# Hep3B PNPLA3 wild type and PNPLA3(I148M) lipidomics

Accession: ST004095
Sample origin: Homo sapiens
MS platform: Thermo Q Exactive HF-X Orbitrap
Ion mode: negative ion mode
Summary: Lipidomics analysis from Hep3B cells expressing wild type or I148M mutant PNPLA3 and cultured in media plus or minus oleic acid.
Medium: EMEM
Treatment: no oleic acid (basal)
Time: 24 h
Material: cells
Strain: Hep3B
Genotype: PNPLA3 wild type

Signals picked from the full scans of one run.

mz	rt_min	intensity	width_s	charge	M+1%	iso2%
816.5776	11.95	8.4e6	20	1	47	16
775.5510	11.97	1.2e6	13	-	-	-
801.5664	11.97	6.2e5	12	-	-	-
875.5663	11.97	4.2e5	13	1	52	23
740.5247	11.98	1.3e7	10	1	46	12
808.5121	11.98	3.6e5	10	-	-	-
702.5088	12.01	4.7e6	10	1	43	12
832.5117	12.01	8.0e5	9	1	51	-
764.5242	12.03	2.8e7	9	1	49	-
887.5664	12.03	1.1e7	7	1	51	16
911.5665	12.04	2.7e6	6	1	50	23
766.5391	12.08	1.5e7	10	1	46	13
840.5769	12.08	1.7e6	14	1	54	-
728.5247	12.10	7.6e6	10	1	46	12
866.5933	12.10	7.6e5	21	1	49	15
722.5141	12.13	1.6e6	8	1	46	14
778.5388	12.17	3.6e6	9	1	48	15
861.5508	12.17	7.5e5	7	1	87	-
599.5010	12.17	7.2e5	9	1	40	10
582.5108	12.19	3.0e7	7	1	40	8
650.4983	12.19	1.4e7	8	1	41	8
752.5245	12.19	1.4e7	7	1	46	13
536.5049	12.19	2.5e6	7	1	36	9
572.4819	12.19	1.3e6	8	1	35	32
668.5479	12.19	3.8e5	8	1	37	-
748.5297	12.20	2.3e6	10	1	50	-
820.5123	12.20	4.2e5	8	1	61	17
774.5296	12.24	1.4e6	15	1	45	-
812.5457	12.26	9.7e6	11	1	50	14
813.5976	12.26	1.4e6	29	-	-	-
899.5663	12.26	1.2e6	6	1	48	-
836.5450	12.29	2.4e6	11	1	55	19
814.6013	12.30	6.8e5	29	1	27	-
793.6294	12.30	5.8e5	29	-	-	-
248.9603	12.32	2.1e6	15	1	5	-
842.5934	12.38	1.4e6	19	-	-	-
754.5402	12.40	9.6e5	10	1	48	15
838.5979	12.42	4.1e5	11	1	52	-
843.5956	12.43	9.9e5	17	1	43	-
904.6077	12.45	2.0e6	7	1	54	-
878.5923	12.47	1.2e7	7	1	55	-
775.5981	12.47	1.1e7	7	1	47	12
715.5746	12.47	6.3e5	7	1	39	-
676.5140	12.47	5.7e5	6	1	39	-
913.5816	12.48	3.1e6	6	1	52	18
608.5260	12.48	1.2e6	7	1	42	9
846.5490	12.49	2.0e6	8	1	49	15
1512.1205	12.51	1.2e6	6	1	82	52
778.5613	12.52	9.8e7	9	1	46	12
740.5245	12.52	4.7e6	8	1	45	-
778.9573	12.52	3.6e5	5	1	47	-
1538.1374	12.54	3.9e6	8	1	90	49
718.5403	12.54	2.2e6	7	1	52	12
887.5659	12.55	9.4e6	6	1	50	18
906.6223	12.55	8.1e5	13	1	49	-
1647.1419	12.55	5.2e5	5	1	81	42
805.6493	12.57	5.6e5	14	-	-	-
872.5638	12.58	4.5e6	19	1	46	14
816.5533	12.58	3.8e6	7	1	46	-
805.0151	12.58	6.4e5	15	2	106	-
201.1496	12.58	4.8e5	15	-	-	-
804.5769	12.59	2.6e8	16	1	48	14
766.5403	12.59	5.4e6	17	1	54	-
811.2642	12.59	8.9e5	12	-	-	-
797.9717	12.59	8.8e5	8	-	-	-
805.4913	12.59	8.6e5	16	-	-	-
201.1436	12.59	4.7e5	17	-	-	-
812.2810	12.59	4.5e5	12	-	-	-
214.4905	12.59	4.3e5	11	-	-	-
798.9622	12.59	4.0e5	12	-	-	-
1564.1531	12.61	7.9e6	12	1	103	46
745.5561	12.61	2.4e6	27	1	28	-
804.1520	12.61	8.6e5	8	3	214	-
1632.1403	12.61	4.4e5	13	1	113	81
804.6476	12.62	1.4e6	16	-	-	-
875.5669	12.62	1.0e6	7	1	49	-
794.5496	12.62	7.6e5	14	-	-	-
804.7170	12.62	4.3e5	7	-	-	-
1550.1171	12.64	2.3e6	8	1	100	51
790.5403	12.65	5.6e7	8	1	49	14
934.5365	12.65	6.5e5	19	-	-	-
1576.1340	12.65	5.6e5	8	1	119	59
804.4633	12.65	5.6e5	15	1	54	-
858.5281	12.67	8.1e5	8	1	50	-
214.4854	12.67	5.4e5	10	-	-	-
772.5953	12.68	3.7e5	7	-	-	-
831.5958	12.69	3.6e7	19	-	-	-
1590.1684	12.69	2.9e6	13	1	99	50
690.5083	12.69	2.0e6	8	1	46	9
754.5409	12.69	8.1e5	18	-	-	-
771.5739	12.69	5.6e5	18	-	-	-
830.5006	12.69	4.9e5	19	-	-	-
838.5606	12.72	1.8e6	10	1	63	17
937.6128	12.72	6.3e5	6	1	47	48
935.5387	12.72	3.6e5	20	-	-	-
1616.1834	12.74	6.6e5	14	1	89	45
804.1640	12.74	5.1e5	9	-	-	-
830.5925	12.75	6.6e7	19	-	-	-
832.5988	12.75	9.7e6	18	1	22	-
898.5804	12.75	1.5e6	17	1	46	17
